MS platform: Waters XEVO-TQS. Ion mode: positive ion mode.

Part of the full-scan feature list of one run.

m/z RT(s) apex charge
798.191 802 1.1e7 -
518.538 802 1.0e7 -
711.334 802 9.6e6 -
562.065 808 1.0e7 -
584.853 811 1.1e7 -
473.986 811 1.0e7 -
797.935 811 8.9e6 -
180.663 814 1.2e7 -
752.362 817 9.5e6 -
570.643 817 8.4e6 -
562.578 821 1.0e7 -
388.592 824 9.5e6 -
490.629 824 7.8e6 -
496.198 830 9.8e6 -
798.575 830 8.5e6 -
570.067 830 8.4e6 -
570.451 833 8.8e6 -
430.201 833 8.6e6 -
583.893 836 9.4e6 -
750.378 840 8.7e6 -
325.921 843 9.0e6 -
621.658 843 8.7e6 -
628.123 843 8.6e6 -
584.981 846 1.1e7 -
474.626 846 7.8e6 -
517.962 849 8.5e6 -
518.090 852 9.5e6 -
606.552 852 9.0e6 -
239.754 852 8.9e6 -
334.820 852 7.9e6 -
599.127 855 8.8e6 -
583.829 855 8.5e6 -
798.511 859 1.1e7 -
752.426 859 8.5e6 -
585.045 862 9.4e6 -
496.070 862 8.6e6 -
570.451 865 9.2e6 -
430.457 865 9.0e6 -
540.750 865 9.0e6 -
539.854 865 8.8e6 -
584.789 871 1.0e7 -
570.579 871 9.9e6 -
528.716 871 8.7e6 -
539.918 878 8.0e6 -
753.770 881 8.7e6 -
488.069 884 8.8e6 -
